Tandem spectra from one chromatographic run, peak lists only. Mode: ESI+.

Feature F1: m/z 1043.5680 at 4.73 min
106.0224 = 11
154.9879 = 10
263.2229 = 18
337.2639 = 100
338.2674 = 22
350.2596 = 9
417.2335 = 14
504.2687 = 24
522.2795 = 60
523.2828 = 16

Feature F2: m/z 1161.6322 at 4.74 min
337.2640 = 42
538.2906 = 13
556.3018 = 100
557.3059 = 32
586.3142 = 14
604.3245 = 31
622.3364 = 33
623.3392 = 11
640.3461 = 97
641.3494 = 31

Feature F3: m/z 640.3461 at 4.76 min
140.0468 = 11
188.0720 = 29
220.0194 = 10
333.1929 = 17
337.2637 = 100
338.2679 = 24
538.2914 = 17
556.3013 = 35
557.3046 = 12
594.4080 = 10

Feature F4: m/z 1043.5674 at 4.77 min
337.2636 = 100
338.2667 = 21
339.2752 = 6
417.2338 = 6
478.2898 = 12
479.2914 = 4
504.2675 = 5
520.3380 = 5
522.2819 = 10
566.3024 = 5

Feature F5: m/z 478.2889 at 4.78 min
81.0392 = 8
93.0405 = 4
95.0569 = 12
109.0740 = 7
123.0913 = 4
129.0772 = 5
133.0767 = 4
306.2687 = 6
337.2638 = 100
338.2668 = 22

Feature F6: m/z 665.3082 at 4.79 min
154.9876 = 20
173.0005 = 4
211.0186 = 4
229.0313 = 5
230.0800 = 5
232.0764 = 4
234.9604 = 4
337.2641 = 5
339.2794 = 100
340.2827 = 26

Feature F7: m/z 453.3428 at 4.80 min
187.1035 = 7
188.1084 = 2
212.1133 = 5
213.1186 = 1
226.1301 = 1
227.1378 = 5
283.2043 = 1
355.2294 = 10
356.2327 = 3
453.3430 = 100

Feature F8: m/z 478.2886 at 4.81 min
95.0565 = 4
109.0740 = 3
154.9879 = 4
173.0004 = 3
263.2231 = 5
306.2677 = 17
307.2708 = 4
337.2639 = 100
338.2671 = 23
339.2710 = 3

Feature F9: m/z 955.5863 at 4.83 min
216.0461 = 5
306.2678 = 5
337.2640 = 82
338.2673 = 19
417.2343 = 4
460.2775 = 26
461.2815 = 7
478.2889 = 100
479.2921 = 27
480.2947 = 4

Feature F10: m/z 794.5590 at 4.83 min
216.0459 = 5
263.2229 = 5
306.2676 = 7
337.2639 = 100
338.2674 = 23
417.2344 = 4
460.2775 = 18
461.2807 = 5
478.2885 = 62
479.2922 = 17

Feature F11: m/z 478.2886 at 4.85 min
81.0387 = 5
95.0569 = 6
98.9556 = 3
109.0738 = 5
121.0754 = 4
263.2221 = 4
306.2671 = 18
307.2705 = 5
337.2633 = 100
338.2665 = 23

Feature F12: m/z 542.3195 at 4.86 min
86.0664 = 5
104.0792 = 34
146.9586 = 21
337.2638 = 12
338.2679 = 3
439.2169 = 3
483.2442 = 100
484.2479 = 28
485.2493 = 4
542.3195 = 14

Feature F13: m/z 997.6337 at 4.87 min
104.0792 = 13
184.0534 = 20
337.2633 = 3
483.2454 = 3
502.3263 = 5
520.3372 = 100
521.3403 = 29
522.3431 = 5
542.3210 = 10
543.3245 = 2

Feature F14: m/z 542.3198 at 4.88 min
104.0793 = 32
146.9588 = 21
184.0528 = 13
309.1564 = 72
337.2639 = 20
367.2508 = 19
382.3228 = 26
483.2441 = 100
484.2471 = 36
542.3188 = 17

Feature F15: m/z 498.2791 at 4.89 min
84.0141 = 13
130.0247 = 68
147.0529 = 54
199.0526 = 11
217.0646 = 9
234.0915 = 7
263.2233 = 9
313.2642 = 7
495.3039 = 100
496.3078 = 47

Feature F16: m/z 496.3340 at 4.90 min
84.0142 = 17
101.0431 = 6
130.0249 = 100
131.0280 = 6
147.0531 = 75
184.0532 = 6
199.0525 = 10
217.0645 = 6
234.0918 = 7
478.3226 = 7

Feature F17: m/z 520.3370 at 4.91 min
86.0665 = 5
104.0790 = 23
124.9741 = 6
184.0533 = 100
185.0564 = 6
337.2640 = 12
339.2794 = 7
502.3265 = 5
518.3181 = 16
520.3361 = 15

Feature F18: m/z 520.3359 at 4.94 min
86.0298 = 18
104.0791 = 10
154.9877 = 14
172.9999 = 11
184.0534 = 51
337.2627 = 13
339.2793 = 100
340.2835 = 10
352.2745 = 11
520.3373 = 8

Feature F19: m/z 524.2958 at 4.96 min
88.0098 = 7
98.9558 = 9
154.9876 = 18
172.9998 = 12
184.0530 = 6
265.2376 = 8
337.2634 = 5
339.2791 = 100
340.2829 = 23
352.2748 = 11

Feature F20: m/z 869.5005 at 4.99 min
98.9559 = 6
154.9878 = 44
173.0002 = 12
245.2109 = 19
246.2143 = 4
263.2228 = 57
264.2263 = 12
337.2638 = 100
338.2671 = 24
417.2336 = 14

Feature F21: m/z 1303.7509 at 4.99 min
154.9879 = 40
173.0003 = 13
245.2112 = 20
263.2228 = 75
264.2263 = 14
337.2639 = 100
338.2674 = 21
417.2337 = 69
418.2369 = 17
435.2443 = 5

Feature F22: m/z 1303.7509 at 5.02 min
154.9879 = 43
173.0001 = 13
245.2110 = 21
263.2227 = 78
264.2257 = 15
337.2637 = 100
338.2672 = 22
417.2336 = 74
418.2368 = 16
435.2447 = 6

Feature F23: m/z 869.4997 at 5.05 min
98.9555 = 5
154.9878 = 46
172.9999 = 13
245.2108 = 20
246.2144 = 4
263.2226 = 59
264.2261 = 12
337.2635 = 100
338.2670 = 24
417.2330 = 16

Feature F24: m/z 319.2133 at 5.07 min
109.0373 = 8
121.0751 = 4
123.0546 = 41
135.0560 = 10
149.0738 = 4
179.1227 = 100
180.1265 = 7
265.1651 = 33
303.2196 = 4
319.2153 = 4

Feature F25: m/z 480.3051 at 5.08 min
84.0142 = 15
101.0432 = 5
130.0251 = 67
147.0532 = 45
154.9877 = 5
201.0699 = 6
263.2223 = 7
308.2838 = 17
339.2795 = 100
340.2829 = 23

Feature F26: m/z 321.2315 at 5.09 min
109.0376 = 8
123.0547 = 46
135.0560 = 8
137.0715 = 4
179.1227 = 100
180.1263 = 12
265.1657 = 32
266.1691 = 4
303.2196 = 5
321.2315 = 34

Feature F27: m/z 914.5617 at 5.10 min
130.0251 = 26
147.0530 = 100
339.2801 = 41
391.2879 = 28
457.2266 = 21
480.3069 = 26
488.3048 = 25
491.3045 = 33
502.3206 = 24
522.3530 = 20

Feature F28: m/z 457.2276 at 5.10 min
145.0777 = 5
173.0752 = 5
194.9843 = 10
197.1129 = 5
317.2361 = 100
318.2402 = 15
337.2630 = 16
399.3188 = 42
400.3222 = 8
457.2280 = 30

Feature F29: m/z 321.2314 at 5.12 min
109.0376 = 10
119.0597 = 4
123.0550 = 35
135.0555 = 7
179.1227 = 100
180.1272 = 11
265.1643 = 29
266.1695 = 5
303.2203 = 6
321.2310 = 25

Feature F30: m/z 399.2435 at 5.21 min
83.0548 = 10
98.9558 = 52
101.0688 = 27
124.9743 = 21
142.9864 = 39
147.0935 = 3
199.0542 = 100
200.0570 = 7
243.0823 = 3
299.1500 = 19

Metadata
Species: Coprinellus micaceus
MS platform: impact HD
Sample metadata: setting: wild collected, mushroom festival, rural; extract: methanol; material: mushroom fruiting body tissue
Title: Mount Pisgah Mushrooms 2019 Samples
Repository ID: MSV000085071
